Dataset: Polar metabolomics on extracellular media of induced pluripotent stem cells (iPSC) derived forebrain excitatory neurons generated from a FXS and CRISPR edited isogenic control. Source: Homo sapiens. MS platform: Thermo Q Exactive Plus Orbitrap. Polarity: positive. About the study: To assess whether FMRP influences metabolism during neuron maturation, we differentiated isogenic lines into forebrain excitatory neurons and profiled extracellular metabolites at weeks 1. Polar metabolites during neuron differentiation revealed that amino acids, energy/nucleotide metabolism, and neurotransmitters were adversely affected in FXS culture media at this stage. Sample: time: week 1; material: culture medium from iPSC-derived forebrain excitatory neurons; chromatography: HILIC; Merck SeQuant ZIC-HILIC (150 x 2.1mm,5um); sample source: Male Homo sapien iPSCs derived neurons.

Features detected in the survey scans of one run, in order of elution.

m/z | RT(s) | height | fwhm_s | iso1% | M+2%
118.083 | 586 | 8.0e4 | 13 | - | -
192.077 | 586 | 3.9e4 | 25 | - | -
170.092 | 586 | 3.8e4 | 17 | - | -
154.050 | 586 | 3.8e4 | 45 | - | -
135.092 | 586 | 3.7e4 | 17 | - | -
101.060 | 586 | 3.2e4 | 60 | - | -
176.082 | 586 | 3.2e4 | 13 | - | -
137.107 | 586 | 2.9e4 | 26 | - | -
651.069 | 586 | 2.1e4 | 13 | - | -
100.112 | 588 | 3.1e5 | 13 | - | -
122.060 | 588 | 6.1e4 | 42 | - | -
264.071 | 588 | 4.8e4 | 10 | - | -
140.986 | 588 | 4.4e4 | 26 | - | -
397.082 | 588 | 3.3e4 | 6 | - | -
162.091 | 588 | 2.5e4 | 28 | - | -
150.066 | 589 | 4.2e4 | 26 | - | -
252.144 | 589 | 3.2e4 | 13 | - | -
304.064 | 591 | 3.9e4 | 7 | - | -
254.978 | 591 | 3.3e4 | 7 | - | -
239.001 | 591 | 3.1e4 | 17 | - | -
192.102 | 591 | 2.8e4 | 28 | - | -
260.044 | 591 | 2.5e4 | 6 | - | -
272.185 | 592 | 4.2e4 | 33 | - | -
235.984 | 592 | 4.1e4 | 9 | - | -
100.051 | 592 | 3.9e4 | 71 | - | -
205.086 | 592 | 3.0e4 | 32 | - | -
178.059 | 593 | 4.6e5 | 26 | - | -
97.040 | 593 | 1.1e5 | 117 | - | -
582.273 | 593 | 8.8e4 | 52 | - | -
164.082 | 593 | 5.5e4 | 35 | - | -
244.066 | 593 | 3.8e4 | 9 | - | -
101.116 | 593 | 3.6e4 | 62 | - | -
276.960 | 593 | 3.5e4 | 7 | - | -
220.007 | 593 | 3.4e4 | 13 | - | -
213.123 | 593 | 2.7e4 | 9 | - | -
105.104 | 595 | 2.0e5 | 9 | - | -
104.096 | 595 | 9.5e4 | 20 | - | -
243.032 | 595 | 5.3e4 | 6 | - | -
260.983 | 595 | 5.2e4 | 13 | - | -
150.091 | 595 | 4.4e4 | 35 | - | -
146.060 | 595 | 3.2e4 | 12 | - | -
188.107 | 595 | 3.1e4 | 9 | - | -
206.067 | 595 | 3.1e4 | 19 | - | -
600.283 | 596 | 5.7e4 | 29 | - | -
445.164 | 596 | 5.7e4 | 26 | - | -
149.060 | 596 | 3.9e4 | 42 | - | -
405.199 | 596 | 3.8e4 | 29 | - | -
150.027 | 596 | 3.8e4 | 60 | - | -
135.080 | 596 | 3.3e4 | 49 | - | -
251.989 | 598 | 5.8e4 | 36 | - | -
104.091 | 598 | 5.1e4 | 12 | - | -
95.086 | 598 | 3.5e4 | 9 | - | -
173.129 | 598 | 2.7e4 | 16 | - | -
186.944 | 599 | 1.3e5 | 55 | - | -
143.049 | 599 | 4.2e4 | 17 | - | -
235.050 | 599 | 2.9e4 | 14 | - | -
125.038 | 601 | 1.8e5 | 216 | - | -
200.041 | 601 | 1.2e5 | 45 | - | -
136.950 | 601 | 8.5e4 | 54 | - | -
165.068 | 601 | 6.2e4 | 17 | - | -
212.033 | 601 | 4.9e4 | 23 | - | -
219.073 | 601 | 4.0e4 | 25 | - | -
174.149 | 601 | 3.0e4 | 46 | - | -
195.974 | 602 | 6.9e4 | 54 | - | -
105.104 | 604 | 4.0e5 | 14 | - | -
82.014 | 604 | 1.0e5 | 64 | - | -
164.029 | 604 | 3.6e4 | 13 | - | -
290.034 | 604 | 3.0e4 | 16 | - | -
252.144 | 604 | 3.0e4 | 10 | - | -
155.982 | 605 | 6.4e4 | 51 | - | -
97.992 | 606 | 4.3e5 | 91 | - | -
104.113 | 606 | 1.9e5 | 16 | - | -
167.089 | 606 | 3.4e4 | 23 | - | -
224.114 | 606 | 2.3e4 | 20 | - | -
202.922 | 608 | 1.4e5 | 55 | - | -
96.958 | 608 | 9.7e4 | 54 | - | -
295.150 | 608 | 7.5e4 | 14 | - | -
104.126 | 608 | 5.6e4 | 19 | - | -
548.259 | 608 | 4.9e4 | 7 | - | -
203.956 | 608 | 4.0e4 | 51 | - | -
96.064 | 608 | 3.5e4 | 60 | - | -
258.031 | 608 | 3.2e4 | 23 | - | -
143.040 | 608 | 3.0e4 | 19 | - | -
118.123 | 608 | 2.7e4 | 9 | - | -
221.186 | 609 | 1.6e5 | 23 | - | -
175.119 | 609 | 6.2e4 | 32 | - | -
353.129 | 609 | 5.4e4 | 12 | - | -
359.153 | 609 | 5.0e4 | 14 | - | -
220.920 | 609 | 4.9e4 | 22 | - | -
152.107 | 609 | 3.3e4 | 9 | - | -
265.139 | 611 | 3.6e5 | 14 | - | -
104.098 | 611 | 1.9e5 | 13 | - | -
104.118 | 611 | 1.8e5 | 14 | - | -
291.155 | 611 | 1.7e5 | 12 | - | -
331.147 | 611 | 1.7e5 | 12 | - | -
105.113 | 611 | 1.5e5 | 7 | - | -
162.929 | 611 | 1.0e5 | 54 | - | -
351.151 | 611 | 7.9e4 | 17 | - | -
265.125 | 611 | 7.8e4 | 25 | - | -
106.053 | 611 | 4.3e4 | 86 | - | -
274.057 | 611 | 3.3e4 | 17 | - | -
105.070 | 611 | 2.9e4 | 14 | - | -
255.018 | 611 | 2.5e4 | 17 | - | -
197.008 | 612 | 7.5e4 | 60 | - | -
151.035 | 612 | 6.4e4 | 61 | - | -
476.199 | 612 | 3.8e4 | 20 | - | -
165.102 | 612 | 3.5e4 | 7 | - | -
137.107 | 612 | 3.2e4 | 52 | - | -
150.091 | 612 | 2.9e4 | 29 | - | -
213.123 | 612 | 2.8e4 | 19 | - | -
367.066 | 612 | 2.8e4 | 12 | - | -
144.927 | 614 | 7.3e4 | 57 | - | -
104.074 | 614 | 5.8e4 | 10 | - | -
205.118 | 614 | 5.7e4 | 12 | - | -
218.039 | 614 | 5.2e4 | 16 | - | -
156.071 | 614 | 4.3e4 | 17 | - | -
123.092 | 614 | 4.0e4 | 23 | - | -
129.139 | 615 | 5.2e4 | 55 | - | -
103.087 | 615 | 4.4e4 | 42 | - | -
143.049 | 615 | 4.2e4 | 29 | - | -
165.071 | 615 | 2.1e4 | 7 | - | -
266.109 | 617 | 1.5e5 | 32 | - | -
123.069 | 617 | 6.1e4 | 32 | - | -
156.981 | 617 | 5.4e4 | 55 | - | -
149.082 | 617 | 3.7e4 | 140 | - | -
163.098 | 618 | 1.2e5 | 29 | - | -
171.959 | 618 | 6.0e4 | 52 | - | -
140.071 | 618 | 3.6e4 | 137 | - | -
116.002 | 618 | 3.1e4 | 15 | - | -
82.066 | 618 | 3.0e4 | 63 | - | -
173.128 | 618 | 2.7e4 | 7 | - | -
77.071 | 618 | 2.6e4 | 13 | - | -
471.059 | 618 | 2.3e4 | 7 | - | -
81.045 | 619 | 3.2e5 | 20 | - | -
139.098 | 619 | 1.9e5 | 35 | - | -
427.095 | 619 | 1.7e5 | 13 | 23 | -
449.077 | 619 | 6.9e4 | 13 | - | -
194.137 | 619 | 3.3e4 | 13 | - | -
483.014 | 619 | 3.2e4 | 15 | - | -
417.377 | 619 | 3.0e4 | 16 | - | -
126.037 | 619 | 2.8e4 | 9 | - | -
116.062 | 619 | 2.5e4 | 12 | - | -
201.973 | 621 | 5.2e4 | 44 | - | -
130.098 | 621 | 5.0e4 | 32 | - | -
100.025 | 621 | 2.3e4 | 16 | - | -
130.162 | 621 | 2.1e4 | 10 | - | -
89.108 | 622 | 5.2e4 | 63 | - | -
107.071 | 622 | 2.8e4 | 19 | - | -
160.097 | 622 | 2.8e4 | 13 | - | -
181.031 | 624 | 5.9e4 | 54 | - | -
168.946 | 624 | 3.7e4 | 16 | - | -
167.093 | 624 | 2.7e4 | 35 | - | -
205.086 | 624 | 2.7e4 | 25 | - | -
234.149 | 624 | 2.5e4 | 10 | - | -
165.102 | 625 | 3.8e4 | 87 | - | -
405.199 | 625 | 3.6e4 | 28 | - | -
161.165 | 625 | 2.7e4 | 15 | - | -
442.147 | 627 | 2.5e5 | 13 | 23 | -
464.129 | 627 | 8.6e4 | 13 | - | -
268.111 | 627 | 7.4e4 | 35 | - | -
234.918 | 627 | 4.6e4 | 36 | - | -
268.893 | 627 | 3.6e4 | 33 | - | -
107.050 | 627 | 3.2e4 | 17 | - | -
234.016 | 627 | 2.4e4 | 22 | - | -
393.297 | 627 | 2.3e4 | 13 | - | -
153.066 | 627 | 2.3e4 | 25 | - | -
164.082 | 627 | 2.2e4 | 15 | - | -
236.073 | 628 | 2.6e4 | 16 | - | -
179.118 | 628 | 2.6e4 | 36 | - | -
190.098 | 628 | 2.6e4 | 10 | - | -
295.093 | 630 | 1.0e5 | 15 | - | -
206.025 | 630 | 4.3e4 | 25 | - | -
290.034 | 630 | 3.2e4 | 23 | - | -
313.104 | 630 | 2.8e4 | 9 | - | -
201.984 | 630 | 2.7e4 | 9 | - | -
166.975 | 630 | 2.6e4 | 20 | - | -
168.065 | 630 | 2.4e4 | 12 | - | -
108.081 | 630 | 2.1e4 | 12 | - | -
175.144 | 631 | 3.7e4 | 38 | - | -
222.921 | 631 | 3.0e4 | 29 | - | -
219.073 | 631 | 2.8e4 | 17 | - | -
236.164 | 631 | 2.7e4 | 26 | - | -
275.091 | 631 | 2.4e4 | 18 | - | -
199.186 | 631 | 2.0e4 | 19 | - | -
236.897 | 633 | 3.9e4 | 28 | - | -
186.912 | 633 | 3.0e4 | 41 | - | -
336.092 | 633 | 2.9e4 | 9 | - | -
169.072 | 633 | 2.6e4 | 41 | - | -
195.113 | 633 | 2.6e4 | 20 | - | -
203.007 | 634 | 7.4e4 | 47 | - | -
174.149 | 634 | 3.3e4 | 150 | - | -
252.144 | 634 | 2.9e4 | 19 | - | -
238.898 | 634 | 2.9e4 | 31 | - | -
126.103 | 634 | 2.7e4 | 45 | - | -
105.070 | 634 | 2.6e4 | 85 | - | -
120.972 | 636 | 9.7e4 | 54 | - | -
142.948 | 636 | 9.7e4 | 48 | - | -
223.954 | 636 | 4.8e4 | 26 | - | -
220.925 | 636 | 4.2e4 | 44 | - | -
179.154 | 636 | 4.1e4 | 52 | - | -
116.002 | 636 | 2.8e4 | 23 | - | -
211.200 | 636 | 2.6e4 | 7 | - | -
170.093 | 636 | 2.2e4 | 13 | - | -
323.145 | 637 | 9.7e4 | 19 | - | -
217.950 | 637 | 5.1e4 | 47 | - | -
197.128 | 637 | 3.0e4 | 50 | - | -
211.952 | 637 | 2.8e4 | 28 | - | -
164.930 | 638 | 9.4e4 | 38 | - | -
134.118 | 638 | 7.2e4 | 31 | - | -
226.936 | 638 | 5.0e4 | 49 | - | -
345.126 | 638 | 3.3e4 | 7 | - | -
108.056 | 638 | 2.4e4 | 41 | - | -
113.091 | 638 | 1.8e4 | 15 | - | -
83.061 | 640 | 3.2e5 | 158 | - | -
118.082 | 640 | 7.4e4 | 23 | - | -
218.984 | 640 | 6.2e4 | 44 | - | -
167.090 | 640 | 2.7e4 | 55 | - | -
84.056 | 640 | 2.7e4 | 22 | - | -
156.150 | 640 | 2.4e4 | 25 | - | -
160.097 | 641 | 3.2e4 | 47 | - | -
154.053 | 641 | 3.2e4 | 32 | - | -
204.066 | 641 | 2.7e4 | 29 | - | -
283.165 | 641 | 2.5e4 | 63 | - | -
113.035 | 641 | 2.4e4 | 39 | - | -
194.940 | 641 | 2.0e4 | 12 | - | -
232.170 | 643 | 3.9e4 | 34 | - | -
341.983 | 643 | 2.9e4 | 9 | - | -
135.077 | 643 | 2.8e4 | 32 | - | -
168.946 | 643 | 2.6e4 | 16 | - | -
322.951 | 643 | 2.5e4 | 12 | - | -
190.097 | 643 | 2.5e4 | 13 | - | -
170.065 | 643 | 1.8e4 | 13 | - | -
70.066 | 644 | 2.1e5 | 20 | - | -
261.088 | 644 | 2.6e4 | 13 | - | -
242.175 | 644 | 1.9e4 | 10 | - | -
300.969 | 646 | 7.4e4 | 16 | - | -
257.006 | 646 | 6.8e4 | 29 | - | -
239.932 | 646 | 3.5e4 | 34 | - | -
320.001 | 646 | 2.5e4 | 10 | - | -
118.082 | 649 | 8.0e4 | 34 | - | -
204.913 | 649 | 3.5e4 | 6 | - | -
185.128 | 649 | 2.7e4 | 79 | - | -
398.265 | 649 | 2.5e4 | 13 | - | -
113.060 | 649 | 1.9e4 | 9 | - | -
240.956 | 650 | 8.1e4 | 10 | - | -
223.945 | 650 | 6.6e4 | 9 | - | -
239.923 | 650 | 4.5e4 | 9 | - | -
143.154 | 650 | 3.3e4 | 31 | - | -
222.911 | 650 | 2.6e4 | 7 | - | -
118.069 | 650 | 2.5e4 | 16 | - | -
234.149 | 650 | 2.1e4 | 12 | - | -
168.065 | 650 | 2.0e4 | 15 | - | -
260.001 | 652 | 9.6e4 | 26 | - | -
278.987 | 652 | 6.9e4 | 29 | - | -
203.184 | 652 | 2.7e4 | 50 | - | -
199.930 | 652 | 2.7e4 | 7 | - | -
107.049 | 652 | 2.4e4 | 15 | - | -
128.144 | 652 | 2.0e4 | 20 | - | -
186.149 | 652 | 2.0e4 | 19 | - | -
149.023 | 653 | 3.1e5 | 249 | - | -
218.975 | 653 | 1.4e5 | 25 | - | -
224.979 | 653 | 1.1e5 | 12 | - | -
212.084 | 653 | 5.9e4 | 35 | - | -
233.124 | 653 | 5.7e4 | 19 | - | -
212.105 | 653 | 5.2e4 | 41 | - | -
319.879 | 653 | 3.1e4 | 6 | - | -
202.997 | 654 | 1.5e5 | 25 | - | -
382.837 | 654 | 7.0e4 | 20 | - | -
401.869 | 654 | 5.1e4 | 18 | - | -
209.129 | 654 | 3.7e4 | 25 | - | -
376.820 | 654 | 3.4e4 | 13 | - | -
150.091 | 654 | 2.7e4 | 38 | - | -
241.180 | 654 | 2.6e4 | 13 | - | -
181.097 | 654 | 2.4e4 | 70 | - | -
183.113 | 654 | 2.4e4 | 10 | - | -
164.082 | 654 | 1.9e4 | 16 | - | -
140.082 | 656 | 4.1e5 | 9 | - | -
297.897 | 656 | 9.2e4 | 20 | - | -
183.965 | 656 | 8.3e4 | 22 | - | -
236.985 | 656 | 5.0e4 | 22 | - | -
281.920 | 656 | 3.6e4 | 19 | - | -
309.964 | 656 | 2.9e4 | 16 | - | -
480.792 | 656 | 2.8e4 | 15 | - | -
118.099 | 656 | 2.0e4 | 9 | - | -
221.008 | 657 | 5.6e4 | 23 | - | -
159.100 | 657 | 2.7e4 | 89 | - | -
264.884 | 657 | 2.5e4 | 16 | - | -
170.065 | 657 | 2.1e4 | 15 | - | -
470.881 | 659 | 5.1e4 | 12 | - | -
195.088 | 659 | 4.4e4 | 52 | - | -
166.014 | 659 | 4.0e4 | 20 | - | -
215.094 | 659 | 3.9e4 | 31 | - | -
417.846 | 659 | 3.8e4 | 15 | - | -
475.836 | 659 | 3.5e4 | 15 | - | -
252.977 | 659 | 3.2e4 | 7 | - | -
104.071 | 660 | 3.8e5 | 28 | - | -
212.106 | 660 | 6.0e4 | 13 | - | -
285.964 | 660 | 4.6e4 | 18 | - | -
210.113 | 660 | 4.3e4 | 124 | - | -
465.926 | 660 | 4.3e4 | 10 | - | -
190.071 | 660 | 4.2e4 | 10 | - | -
486.859 | 660 | 3.8e4 | 9 | - | -
290.072 | 660 | 3.1e4 | 9 | - | -
481.903 | 660 | 2.5e4 | 6 | - | -
187.108 | 660 | 2.4e4 | 7 | - | -
81.070 | 660 | 2.4e4 | 16 | - | -
296.097 | 660 | 2.0e4 | 15 | - | -
198.088 | 660 | 1.9e4 | 10 | - | -
174.076 | 662 | 1.1e5 | 16 | - | -
276.964 | 662 | 7.6e4 | 16 | - | -
396.914 | 662 | 5.7e4 | 16 | - | -
118.123 | 662 | 3.7e4 | 116 | - | -
350.932 | 662 | 3.4e4 | 9 | - | -
214.082 | 662 | 3.2e4 | 20 | - | -
391.958 | 662 | 3.2e4 | 10 | - | -
257.932 | 662 | 2.9e4 | 13 | - | -
200.201 | 662 | 2.4e4 | 22 | - | -
160.116 | 662 | 2.3e4 | 31 | - | -
232.118 | 662 | 2.2e4 | 10 | - | -
139.018 | 663 | 3.9e5 | 7 | - | -
292.942 | 663 | 1.3e5 | 18 | - | -
244.024 | 663 | 8.8e4 | 23 | - | -
366.909 | 663 | 4.9e4 | 15 | - | -
338.924 | 663 | 3.6e4 | 18 | - | -
149.071 | 663 | 3.1e4 | 36 | - | -
197.129 | 663 | 2.4e4 | 16 | - | -
134.081 | 663 | 2.4e4 | 25 | - | -
242.175 | 663 | 2.4e4 | 19 | - | -
262.888 | 665 | 2.1e5 | 22 | - | -
371.865 | 665 | 4.3e4 | 15 | - | -
171.138 | 665 | 3.1e4 | 18 | - | -
405.913 | 665 | 2.8e4 | 15 | - | -
220.916 | 665 | 2.7e4 | 15 | - | -
142.939 | 666 | 3.6e5 | 23 | - | -
322.946 | 666 | 3.9e4 | 19 | - | -
121.084 | 666 | 2.5e4 | 41 | - | -
358.233 | 666 | 2.2e4 | 25 | - | -
85.051 | 666 | 2.1e4 | 25 | - | -
158.913 | 666 | 1.9e4 | 12 | - | -
284.870 | 668 | 4.7e4 | 12 | - | -
204.995 | 668 | 3.4e4 | 16 | - | -
164.128 | 669 | 2.8e5 | 25 | - | -
224.979 | 669 | 1.4e5 | 10 | - | -
240.957 | 669 | 9.7e4 | 10 | - | -
206.025 | 669 | 5.2e4 | 26 | - | -
319.879 | 669 | 4.9e4 | 9 | - | -
199.930 | 669 | 3.7e4 | 7 | - | -
354.026 | 669 | 3.1e4 | 25 | - | -
170.093 | 669 | 2.9e4 | 31 | - | -
303.902 | 669 | 2.7e4 | 6 | - | -
429.278 | 669 | 2.5e4 | 47 | - | -
153.066 | 669 | 2.5e4 | 39 | - | -
251.096 | 669 | 2.3e4 | 12 | - | -
119.049 | 669 | 2.1e4 | 7 | - | -
267.173 | 669 | 2.1e4 | 12 | - | -
164.921 | 671 | 2.0e5 | 13 | - | -
239.923 | 671 | 6.4e4 | 7 | - | -
222.911 | 671 | 3.8e4 | 10 | - | -
156.070 | 671 | 3.1e4 | 39 | - | -
180.138 | 671 | 3.0e4 | 79 | - | -
108.081 | 671 | 2.8e4 | 32 | - | -
145.170 | 671 | 2.1e4 | 10 | - | -
223.945 | 672 | 6.2e4 | 15 | - | -
238.889 | 672 | 3.1e4 | 6 | - | -
146.060 | 672 | 2.2e4 | 20 | - | -
204.913 | 673 | 5.2e4 | 13 | - | -
253.023 | 673 | 3.0e4 | 47 | - | -
211.200 | 673 | 2.6e4 | 20 | - | -
165.132 | 673 | 2.3e4 | 18 | - | -
71.069 | 673 | 2.1e4 | 26 | - | -
223.119 | 673 | 1.6e4 | 12 | - | -
324.217 | 675 | 2.4e4 | 19 | - | -
250.093 | 675 | 2.1e4 | 13 | - | -
194.129 | 675 | 1.9e4 | 10 | - | -
104.071 | 676 | 3.8e5 | 20 | - | -
118.098 | 676 | 2.7e4 | 25 | - | -
74.103 | 676 | 2.5e4 | 13 | - | -
107.049 | 676 | 2.3e4 | 58 | - | -
200.041 | 678 | 3.2e4 | 35 | - | -
137.107 | 678 | 2.5e4 | 19 | - | -
165.071 | 678 | 2.1e4 | 17 | - | -
224.134 | 678 | 2.0e4 | 41 | - | -
154.948 | 678 | 2.0e4 | 10 | - | -
184.170 | 678 | 1.7e4 | 10 | - | -
182.093 | 679 | 3.0e4 | 87 | - | -
227.102 | 679 | 2.5e4 | 63 | - | -
120.093 | 679 | 2.0e4 | 7 | - | -
199.176 | 679 | 1.8e4 | 13 | - | -
238.180 | 681 | 2.8e4 | 105 | - | -
174.055 | 681 | 2.4e4 | 9 | - | -
167.081 | 681 | 2.4e4 | 10 | - | -
167.093 | 681 | 2.3e4 | 39 | - | -
172.146 | 681 | 2.2e4 | 22 | - | -
228.150 | 681 | 2.1e4 | 16 | - | -
203.007 | 682 | 8.2e4 | 80 | - | -
405.199 | 682 | 3.3e4 | 78 | - | -
98.985 | 682 | 2.2e4 | 12 | - | -
137.984 | 684 | 1.1e5 | 79 | - | -
154.053 | 684 | 2.6e4 | 15 | - | -
156.150 | 684 | 2.5e4 | 38 | - | -
